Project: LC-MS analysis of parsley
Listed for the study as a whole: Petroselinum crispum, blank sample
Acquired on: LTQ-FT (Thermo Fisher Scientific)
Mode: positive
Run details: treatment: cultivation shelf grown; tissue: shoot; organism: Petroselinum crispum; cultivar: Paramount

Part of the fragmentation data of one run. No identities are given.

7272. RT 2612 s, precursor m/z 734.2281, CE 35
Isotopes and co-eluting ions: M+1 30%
-----
mz: 420.2436, int: 0.044
mz: 651.2012, int: 0.536
mz: 652.2324, int: 0.083
mz: 690.2917, int: 1.000
mz: 691.2972, int: 0.191
mz: 716.2448, int: 0.050
-----

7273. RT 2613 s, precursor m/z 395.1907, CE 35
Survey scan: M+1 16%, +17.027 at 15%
-----
mz: 129.0240, int: 0.069
mz: 146.9159, int: 0.110
mz: 230.9119, int: 0.149
mz: 248.8262, int: 0.235
mz: 333.2128, int: 0.056
mz: 341.0408, int: 0.070
mz: 351.1040, int: 0.181
mz: 359.0519, int: 0.117
mz: 376.2449, int: 0.104
mz: 377.0103, int: 1.000
-----

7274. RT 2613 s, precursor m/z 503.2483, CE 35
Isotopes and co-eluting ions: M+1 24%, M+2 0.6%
-----
mz: 292.2791, int: 0.211
mz: 324.1772, int: 0.242
mz: 342.0313, int: 0.618
mz: 442.3977, int: 0.194
mz: 458.4119, int: 0.287
mz: 459.3475, int: 0.215
mz: 460.1397, int: 0.269
mz: 486.0326, int: 1.000
mz: 489.1686, int: 0.337
mz: 495.2358, int: 0.319
-----

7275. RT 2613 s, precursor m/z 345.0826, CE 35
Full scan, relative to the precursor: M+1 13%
-----
mz: 241.0885, int: 1.000
-----

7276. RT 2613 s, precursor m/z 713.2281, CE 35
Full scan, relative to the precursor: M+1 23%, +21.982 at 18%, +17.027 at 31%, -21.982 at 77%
-----
mz: 344.3828, int: 0.145
mz: 463.6708, int: 0.118
mz: 612.7404, int: 0.102
mz: 627.2020, int: 0.100
mz: 644.0710, int: 0.079
mz: 676.3173, int: 0.158
mz: 677.4362, int: 0.127
mz: 694.2996, int: 1.000
mz: 695.3148, int: 0.301
mz: 704.4719, int: 0.085
-----

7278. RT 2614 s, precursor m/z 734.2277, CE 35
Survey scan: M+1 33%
-----
mz: 420.2501, int: 0.042
mz: 651.2346, int: 0.514
mz: 652.1650, int: 0.059
mz: 690.3083, int: 1.000
mz: 691.2928, int: 0.166
mz: 716.2443, int: 0.058
-----

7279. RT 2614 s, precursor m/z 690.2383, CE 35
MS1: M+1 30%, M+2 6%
-----
mz: 252.1549, int: 0.076
mz: 270.1607, int: 0.607
mz: 271.1056, int: 0.079
mz: 288.1893, int: 0.521
mz: 384.2642, int: 0.146
mz: 402.2421, int: 0.146
mz: 420.2067, int: 1.000
mz: 457.1760, int: 0.058
mz: 540.2851, int: 0.206
mz: 558.3370, int: 0.930
-----

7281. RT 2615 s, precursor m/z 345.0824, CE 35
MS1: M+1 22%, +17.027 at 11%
-----
mz: 241.0676, int: 1.000
-----

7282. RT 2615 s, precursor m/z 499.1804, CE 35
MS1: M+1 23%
-----
mz: 303.2341, int: 0.052
mz: 452.2349, int: 0.218
mz: 453.3818, int: 0.182
mz: 454.3542, int: 0.060
mz: 455.3365, int: 0.142
mz: 462.3632, int: 0.050
mz: 463.3537, int: 0.042
mz: 471.1690, int: 0.053
mz: 480.3010, int: 0.808
mz: 481.3558, int: 1.000
-----

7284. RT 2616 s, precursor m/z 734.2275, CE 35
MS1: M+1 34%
-----
mz: 651.4014, int: 0.115
mz: 652.2117, int: 0.422
mz: 690.6910, int: 0.099
mz: 691.3148, int: 1.000
mz: 692.2583, int: 0.065
mz: 717.2563, int: 0.061
-----

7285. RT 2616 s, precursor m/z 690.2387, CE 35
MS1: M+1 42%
-----
mz: 252.2274, int: 0.043
mz: 270.1329, int: 0.545
mz: 271.0954, int: 0.127
mz: 288.2318, int: 0.520
mz: 384.1886, int: 0.104
mz: 402.2056, int: 0.102
mz: 420.2484, int: 1.000
mz: 457.1741, int: 0.056
mz: 540.2526, int: 0.204
mz: 558.2662, int: 0.832
-----

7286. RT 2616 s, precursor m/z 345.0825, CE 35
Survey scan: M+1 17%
-----
mz: 241.0638, int: 1.000
-----

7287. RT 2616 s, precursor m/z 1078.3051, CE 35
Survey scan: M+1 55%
-----
mz: 403.3929, int: 0.240
mz: 565.3395, int: 0.191
mz: 697.4432, int: 1.000
mz: 698.3958, int: 0.515
mz: 739.1729, int: 0.302
mz: 946.3914, int: 0.210
mz: 1011.5870, int: 0.289
mz: 1033.1147, int: 0.207
mz: 1034.3760, int: 0.242
mz: 1059.0913, int: 0.224
-----

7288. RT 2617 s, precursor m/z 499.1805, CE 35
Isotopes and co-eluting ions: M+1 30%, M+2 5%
-----
mz: 243.0788, int: 0.045
mz: 286.0417, int: 0.065
mz: 434.3745, int: 0.075
mz: 452.2716, int: 0.262
mz: 453.3448, int: 0.119
mz: 455.3073, int: 0.119
mz: 463.2874, int: 0.059
mz: 470.4101, int: 0.094
mz: 480.2984, int: 1.000
mz: 481.3777, int: 0.800
-----

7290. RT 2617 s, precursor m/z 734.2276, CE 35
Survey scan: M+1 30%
-----
mz: 651.1624, int: 0.072
mz: 652.2015, int: 0.395
mz: 653.2961, int: 0.094
mz: 691.2691, int: 1.000
mz: 692.2811, int: 0.214
mz: 717.2631, int: 0.053
-----

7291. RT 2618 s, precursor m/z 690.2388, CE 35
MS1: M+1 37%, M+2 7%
-----
mz: 270.1591, int: 0.341
mz: 271.1345, int: 0.105
mz: 288.1600, int: 0.467
mz: 384.3033, int: 0.050
mz: 402.1960, int: 0.070
mz: 420.2295, int: 1.000
mz: 457.0942, int: 0.035
mz: 540.3596, int: 0.160
mz: 558.2062, int: 0.809
-----

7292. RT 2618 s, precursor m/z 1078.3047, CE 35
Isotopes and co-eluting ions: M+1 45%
-----
mz: 372.8766, int: 0.131
mz: 403.3023, int: 0.333
mz: 565.3650, int: 0.163
mz: 697.4727, int: 1.000
mz: 698.4989, int: 0.448
mz: 833.0571, int: 0.352
mz: 929.3297, int: 0.320
mz: 944.6930, int: 0.131
mz: 946.2649, int: 0.188
mz: 1055.8392, int: 0.239
-----

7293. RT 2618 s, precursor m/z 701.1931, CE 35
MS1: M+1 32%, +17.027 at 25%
-----
mz: 448.5057, int: 0.382
mz: 524.2946, int: 0.599
mz: 579.6035, int: 0.444
mz: 592.2632, int: 0.381
mz: 664.4600, int: 0.535
mz: 665.2393, int: 0.598
mz: 668.0700, int: 0.403
mz: 682.5402, int: 0.809
mz: 683.5806, int: 0.627
mz: 687.0348, int: 1.000
-----

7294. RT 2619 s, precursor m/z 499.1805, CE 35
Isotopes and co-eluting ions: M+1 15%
-----
mz: 303.1346, int: 0.050
mz: 333.3115, int: 0.059
mz: 434.2833, int: 0.076
mz: 435.5278, int: 0.045
mz: 452.3966, int: 0.167
mz: 453.3008, int: 0.261
mz: 454.4666, int: 0.147
mz: 455.2931, int: 0.225
mz: 480.2860, int: 0.959
mz: 481.3821, int: 1.000
-----

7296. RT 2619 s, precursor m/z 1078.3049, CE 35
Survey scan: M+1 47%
-----
mz: 403.1359, int: 0.193
mz: 404.3668, int: 0.158
mz: 556.1010, int: 0.108
mz: 673.3133, int: 0.163
mz: 697.3268, int: 1.000
mz: 698.4818, int: 0.295
mz: 783.3860, int: 0.208
mz: 1018.5621, int: 0.244
mz: 1033.5626, int: 0.133
mz: 1034.5616, int: 0.160
-----

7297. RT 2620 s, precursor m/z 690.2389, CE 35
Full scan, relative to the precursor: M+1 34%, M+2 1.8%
-----
mz: 270.1151, int: 0.231
mz: 271.1191, int: 0.182
mz: 288.1793, int: 0.382
mz: 289.2063, int: 0.078
mz: 384.2452, int: 0.050
mz: 420.2379, int: 1.000
mz: 421.2952, int: 0.246
mz: 540.2435, int: 0.093
mz: 558.3110, int: 0.646
mz: 559.2627, int: 0.277
-----

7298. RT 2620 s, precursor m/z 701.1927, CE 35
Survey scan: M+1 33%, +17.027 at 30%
-----
mz: 492.4123, int: 0.217
mz: 524.3198, int: 0.343
mz: 525.4733, int: 0.203
mz: 538.2604, int: 0.269
mz: 539.6755, int: 0.289
mz: 599.4676, int: 0.223
mz: 656.4432, int: 0.253
mz: 657.5201, int: 0.200
mz: 682.4056, int: 1.000
mz: 683.4877, int: 0.593
-----

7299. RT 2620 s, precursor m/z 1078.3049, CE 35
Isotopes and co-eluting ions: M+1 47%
-----
mz: 374.8549, int: 0.507
mz: 567.4507, int: 0.712
mz: 668.4039, int: 0.822
mz: 698.1578, int: 1.000
mz: 699.0667, int: 0.846
mz: 785.5547, int: 0.598
mz: 946.1969, int: 0.768
mz: 949.2620, int: 0.598
mz: 1006.6816, int: 0.740
mz: 1009.8318, int: 0.792
-----

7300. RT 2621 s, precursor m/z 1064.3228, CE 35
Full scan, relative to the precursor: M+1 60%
-----
mz: 419.4088, int: 0.596
mz: 671.4015, int: 0.583
mz: 672.4792, int: 0.618
mz: 674.2372, int: 0.758
mz: 901.1746, int: 0.656
mz: 935.5719, int: 0.766
mz: 956.9691, int: 0.600
mz: 958.4691, int: 0.621
mz: 1019.5273, int: 1.000
mz: 1045.7307, int: 0.887
-----

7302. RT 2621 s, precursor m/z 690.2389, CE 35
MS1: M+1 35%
-----
mz: 270.1935, int: 0.187
mz: 271.1131, int: 0.122
mz: 288.1650, int: 0.363
mz: 289.2473, int: 0.059
mz: 402.2536, int: 0.036
mz: 420.2552, int: 1.000
mz: 421.3110, int: 0.216
mz: 540.3358, int: 0.074
mz: 558.2399, int: 0.633
mz: 559.2781, int: 0.219
-----

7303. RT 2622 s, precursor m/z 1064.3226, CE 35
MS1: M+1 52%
-----
mz: 503.5860, int: 0.561
mz: 774.0009, int: 0.414
mz: 800.7217, int: 0.415
mz: 883.4613, int: 0.561
mz: 904.8439, int: 0.719
mz: 985.6962, int: 0.589
mz: 1020.4269, int: 0.761
mz: 1028.7988, int: 0.519
mz: 1046.4678, int: 0.846
mz: 1049.9331, int: 1.000
-----

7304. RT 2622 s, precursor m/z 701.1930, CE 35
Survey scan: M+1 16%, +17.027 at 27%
-----
mz: 309.0858, int: 0.150
mz: 321.3268, int: 0.146
mz: 356.3588, int: 0.226
mz: 524.2062, int: 0.154
mz: 539.3771, int: 0.172
mz: 555.4147, int: 0.108
mz: 598.5291, int: 0.127
mz: 656.3520, int: 0.107
mz: 664.7384, int: 0.114
mz: 682.4864, int: 1.000
-----

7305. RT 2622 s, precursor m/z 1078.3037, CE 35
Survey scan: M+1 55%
-----
mz: 565.4542, int: 0.239
mz: 621.5215, int: 0.358
mz: 698.4818, int: 1.000
mz: 762.5204, int: 0.211
mz: 785.4655, int: 0.180
mz: 915.5938, int: 0.271
mz: 943.5048, int: 0.188
mz: 999.8632, int: 0.181
mz: 1035.3983, int: 0.621
mz: 1061.5964, int: 0.471
-----

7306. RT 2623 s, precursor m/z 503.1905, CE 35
-----
mz: 291.1313, int: 0.307
mz: 323.2119, int: 0.329
mz: 340.8507, int: 0.572
mz: 383.0934, int: 0.379
mz: 387.0049, int: 0.264
mz: 413.0196, int: 0.314
mz: 441.3689, int: 0.266
mz: 459.2752, int: 0.462
mz: 484.3407, int: 0.282
mz: 485.1634, int: 1.000
-----

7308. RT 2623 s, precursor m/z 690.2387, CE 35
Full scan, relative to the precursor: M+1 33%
-----
mz: 270.1672, int: 0.146
mz: 271.1222, int: 0.116
mz: 288.1713, int: 0.344
mz: 289.1357, int: 0.050
mz: 402.1967, int: 0.044
mz: 420.2344, int: 1.000
mz: 421.3104, int: 0.200
mz: 540.2852, int: 0.063
mz: 558.2436, int: 0.647
mz: 559.3314, int: 0.219
-----

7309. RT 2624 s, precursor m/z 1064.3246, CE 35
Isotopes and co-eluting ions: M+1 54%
-----
mz: 692.2203, int: 0.570
mz: 815.3580, int: 0.680
mz: 867.4965, int: 0.659
mz: 913.7213, int: 0.919
mz: 943.5475, int: 0.573
mz: 950.4270, int: 0.510
mz: 978.3154, int: 0.763
mz: 1020.5494, int: 0.917
mz: 1045.6238, int: 0.647
mz: 1046.6232, int: 1.000
-----

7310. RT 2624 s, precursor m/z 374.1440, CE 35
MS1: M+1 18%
-----
mz: 126.9497, int: 0.172
mz: 195.0911, int: 0.092
mz: 216.8896, int: 0.143
mz: 231.0853, int: 0.156
mz: 302.8832, int: 0.136
mz: 320.1212, int: 0.086
mz: 320.8907, int: 0.257
mz: 338.9752, int: 1.000
mz: 355.2855, int: 0.116
mz: 356.2505, int: 0.169
-----

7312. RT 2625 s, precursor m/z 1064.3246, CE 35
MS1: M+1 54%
-----
mz: 366.1897, int: 0.317
mz: 620.4034, int: 0.229
mz: 702.2568, int: 0.329
mz: 888.7664, int: 0.291
mz: 893.0719, int: 0.433
mz: 903.6451, int: 0.240
mz: 969.6697, int: 0.362
mz: 1013.0981, int: 1.000
mz: 1021.5814, int: 0.458
mz: 1048.1504, int: 0.545
-----

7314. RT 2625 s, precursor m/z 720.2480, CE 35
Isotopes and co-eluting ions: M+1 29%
-----
mz: 270.1552, int: 1.000
mz: 271.1408, int: 0.697
mz: 288.1971, int: 0.222
mz: 301.0859, int: 0.198
mz: 302.1404, int: 0.153
mz: 403.2519, int: 0.158
mz: 420.2548, int: 0.416
mz: 421.2703, int: 0.569
mz: 571.3384, int: 0.457
mz: 589.2932, int: 0.435
-----

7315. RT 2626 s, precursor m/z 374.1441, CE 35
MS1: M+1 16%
-----
mz: 127.0129, int: 0.425
mz: 194.9062, int: 0.125
mz: 217.0606, int: 0.163
mz: 231.0223, int: 0.172
mz: 249.0138, int: 0.162
mz: 266.1111, int: 0.115
mz: 303.0539, int: 0.121
mz: 321.0732, int: 0.464
mz: 338.9290, int: 1.000
mz: 356.2988, int: 0.350
-----

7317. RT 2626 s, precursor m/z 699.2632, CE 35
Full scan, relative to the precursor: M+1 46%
-----
mz: 341.3588, int: 0.286
mz: 451.2950, int: 0.267
mz: 522.5790, int: 0.579
mz: 523.3795, int: 0.651
mz: 567.2661, int: 0.494
mz: 624.3057, int: 0.354
mz: 654.4304, int: 0.396
mz: 680.5438, int: 1.000
mz: 681.3837, int: 0.732
mz: 686.9997, int: 0.768
-----

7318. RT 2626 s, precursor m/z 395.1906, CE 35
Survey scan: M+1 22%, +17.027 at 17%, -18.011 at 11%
-----
mz: 290.2025, int: 0.140
mz: 309.2199, int: 0.289
mz: 350.2643, int: 0.185
mz: 351.3013, int: 0.123
mz: 352.3545, int: 0.250
mz: 360.1956, int: 0.212
mz: 361.1325, int: 0.143
mz: 366.0738, int: 0.129
mz: 378.2787, int: 1.000
mz: 386.8682, int: 0.241
-----

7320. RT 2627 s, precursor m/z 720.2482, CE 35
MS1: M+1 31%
-----
mz: 270.1536, int: 1.000
mz: 271.1366, int: 0.632
mz: 288.1341, int: 0.222
mz: 301.1419, int: 0.160
mz: 302.0712, int: 0.144
mz: 385.2726, int: 0.149
mz: 420.2467, int: 0.444
mz: 421.2529, int: 0.522
mz: 571.3250, int: 0.434
mz: 589.2902, int: 0.451
-----

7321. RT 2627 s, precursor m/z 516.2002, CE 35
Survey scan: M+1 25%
-----
mz: 369.3718, int: 0.032
mz: 370.1535, int: 0.053
mz: 387.2307, int: 1.000
mz: 441.3490, int: 0.102
-----

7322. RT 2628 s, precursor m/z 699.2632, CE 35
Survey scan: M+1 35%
-----
mz: 523.3185, int: 0.356
mz: 545.0798, int: 0.262
mz: 567.0843, int: 0.263
mz: 612.9668, int: 0.334
mz: 631.5630, int: 0.536
mz: 651.3811, int: 0.289
mz: 655.3946, int: 0.663
mz: 679.0706, int: 0.296
mz: 680.4366, int: 0.732
mz: 681.3777, int: 1.000
-----

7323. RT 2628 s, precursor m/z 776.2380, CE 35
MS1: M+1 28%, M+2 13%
-----
mz: 270.1888, int: 0.197
mz: 288.2293, int: 0.104
mz: 462.2662, int: 0.095
mz: 488.1981, int: 0.051
mz: 506.3214, int: 0.185
mz: 540.2822, int: 0.075
mz: 558.3699, int: 0.479
mz: 690.3151, int: 0.789
mz: 732.3117, int: 1.000
mz: 758.4709, int: 0.250
-----

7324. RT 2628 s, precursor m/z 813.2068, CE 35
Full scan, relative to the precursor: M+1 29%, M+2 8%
-----
mz: 271.1189, int: 0.352
mz: 403.2150, int: 0.060
mz: 519.2620, int: 0.219
mz: 645.3026, int: 0.082
mz: 651.0875, int: 0.163
mz: 663.2708, int: 0.733
mz: 681.3179, int: 0.248
mz: 776.7435, int: 0.062
mz: 794.4703, int: 0.118
mz: 795.2794, int: 1.000
-----

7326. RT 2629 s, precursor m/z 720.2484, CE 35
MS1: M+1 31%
-----
mz: 270.1643, int: 1.000
mz: 288.1667, int: 0.218
mz: 301.1074, int: 0.249
mz: 384.2799, int: 0.142
mz: 402.2902, int: 0.191
mz: 409.2358, int: 0.083
mz: 420.2612, int: 0.599
mz: 487.1546, int: 0.083
mz: 570.3633, int: 0.369
mz: 588.3187, int: 0.392
-----

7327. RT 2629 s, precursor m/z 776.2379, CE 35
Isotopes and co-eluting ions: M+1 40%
-----
mz: 270.1187, int: 0.212
mz: 288.2529, int: 0.085
mz: 462.3402, int: 0.118
mz: 488.3124, int: 0.056
mz: 506.3337, int: 0.186
mz: 540.3937, int: 0.068
mz: 558.3724, int: 0.453
mz: 690.4073, int: 0.762
mz: 732.3401, int: 1.000
mz: 758.3732, int: 0.190
-----

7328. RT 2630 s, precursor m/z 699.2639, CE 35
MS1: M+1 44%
-----
mz: 433.2939, int: 0.709
mz: 442.1164, int: 0.485
mz: 523.4530, int: 1.000
mz: 573.3028, int: 0.619
mz: 604.0475, int: 0.461
mz: 613.2997, int: 0.772
mz: 648.8197, int: 0.428
mz: 655.3364, int: 0.422
mz: 680.4149, int: 0.996
mz: 681.2399, int: 0.978
-----

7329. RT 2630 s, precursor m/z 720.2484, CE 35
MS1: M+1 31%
-----
mz: 270.1754, int: 1.000
mz: 271.1571, int: 0.676
mz: 288.2060, int: 0.191
mz: 289.2314, int: 0.148
mz: 301.1051, int: 0.184
mz: 302.2032, int: 0.170
mz: 420.3146, int: 0.472
mz: 421.2939, int: 0.460
mz: 571.2608, int: 0.404
mz: 589.3221, int: 0.463
-----

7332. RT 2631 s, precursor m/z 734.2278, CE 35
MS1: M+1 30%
-----
mz: 420.2919, int: 0.059
mz: 651.1973, int: 0.554
mz: 690.3828, int: 1.000
mz: 716.2145, int: 0.056
-----

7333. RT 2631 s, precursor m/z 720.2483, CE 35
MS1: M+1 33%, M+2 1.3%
-----
mz: 270.1693, int: 1.000
mz: 288.2023, int: 0.248
mz: 301.1870, int: 0.181
mz: 384.3206, int: 0.182
mz: 402.2938, int: 0.185
mz: 409.1618, int: 0.064
mz: 420.3187, int: 0.604
mz: 570.3395, int: 0.382
mz: 588.2937, int: 0.395
mz: 702.4188, int: 0.063
-----

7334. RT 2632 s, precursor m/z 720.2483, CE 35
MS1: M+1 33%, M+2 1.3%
-----
mz: 270.1304, int: 1.000
mz: 271.1116, int: 0.145
mz: 288.1619, int: 0.238
mz: 301.1271, int: 0.200
mz: 384.2579, int: 0.149
mz: 402.1926, int: 0.190
mz: 420.2333, int: 0.595
mz: 570.2935, int: 0.292
mz: 571.3864, int: 0.122
mz: 588.3030, int: 0.377
-----

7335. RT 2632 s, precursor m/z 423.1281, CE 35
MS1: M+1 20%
-----
mz: 261.0887, int: 1.000
-----

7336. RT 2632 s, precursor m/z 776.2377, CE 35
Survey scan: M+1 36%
-----
mz: 270.1473, int: 0.222
mz: 288.1683, int: 0.073
mz: 462.3203, int: 0.128
mz: 506.3099, int: 0.204
mz: 540.3826, int: 0.062
mz: 558.3024, int: 0.404
mz: 690.3973, int: 0.714
mz: 732.3438, int: 1.000
mz: 757.8842, int: 0.103
mz: 758.4953, int: 0.168
-----

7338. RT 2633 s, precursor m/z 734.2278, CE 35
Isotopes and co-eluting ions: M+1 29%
-----
mz: 420.3010, int: 0.053
mz: 651.1943, int: 0.530
mz: 690.3618, int: 1.000
mz: 716.2064, int: 0.061
-----

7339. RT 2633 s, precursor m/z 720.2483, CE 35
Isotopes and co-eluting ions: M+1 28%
-----
mz: 270.1737, int: 1.000
mz: 288.2097, int: 0.218
mz: 301.1719, int: 0.271
mz: 384.2828, int: 0.154
mz: 402.3095, int: 0.190
mz: 409.1688, int: 0.071
mz: 420.2019, int: 0.647
mz: 487.2192, int: 0.079
mz: 570.4150, int: 0.302
mz: 588.3755, int: 0.437
-----

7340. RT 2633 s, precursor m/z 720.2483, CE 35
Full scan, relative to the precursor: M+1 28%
-----
mz: 270.1482, int: 1.000
mz: 271.1232, int: 0.180
mz: 288.1794, int: 0.266
mz: 301.1221, int: 0.219
mz: 384.2894, int: 0.141
mz: 402.2106, int: 0.168
mz: 420.2649, int: 0.625
mz: 421.2684, int: 0.144
mz: 570.2826, int: 0.316
mz: 588.2899, int: 0.347
-----

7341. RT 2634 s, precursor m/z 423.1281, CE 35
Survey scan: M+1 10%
-----
mz: 261.0564, int: 1.000
-----

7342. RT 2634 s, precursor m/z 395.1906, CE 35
-----
mz: 147.0301, int: 0.081
mz: 186.9594, int: 0.064
mz: 230.9921, int: 0.150
mz: 333.1499, int: 0.079
mz: 341.2106, int: 0.054
mz: 351.0681, int: 0.071
mz: 359.2653, int: 0.097
mz: 376.3637, int: 0.240
mz: 377.1725, int: 1.000
mz: 386.4417, int: 0.069
-----

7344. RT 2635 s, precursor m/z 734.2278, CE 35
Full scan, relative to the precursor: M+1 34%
-----
mz: 420.3515, int: 0.063
mz: 651.1611, int: 0.572
mz: 690.2613, int: 1.000
mz: 716.3477, int: 0.060
-----

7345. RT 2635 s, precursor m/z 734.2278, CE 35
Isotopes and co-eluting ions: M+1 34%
-----
mz: 420.2557, int: 0.050
mz: 651.1788, int: 0.588
mz: 652.3283, int: 0.163
mz: 690.2812, int: 1.000
mz: 691.2893, int: 0.429
mz: 716.2701, int: 0.062
-----

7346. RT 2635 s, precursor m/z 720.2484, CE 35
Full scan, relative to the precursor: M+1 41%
-----
mz: 270.1650, int: 1.000
mz: 271.1382, int: 0.135
mz: 288.1606, int: 0.235
mz: 301.0757, int: 0.217
mz: 384.1660, int: 0.135
mz: 402.1954, int: 0.194
mz: 420.2385, int: 0.636
mz: 421.3191, int: 0.149
mz: 570.2978, int: 0.325
mz: 588.3018, int: 0.390
-----

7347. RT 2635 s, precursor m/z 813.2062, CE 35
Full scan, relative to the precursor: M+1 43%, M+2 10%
-----
mz: 271.1688, int: 0.551
mz: 519.1732, int: 0.676
mz: 627.1640, int: 0.106
mz: 645.1164, int: 0.270
mz: 651.2199, int: 0.513
mz: 663.2520, int: 0.742
mz: 681.1026, int: 0.276
mz: 777.2811, int: 0.099
mz: 794.4322, int: 0.129
mz: 795.2870, int: 1.000
-----
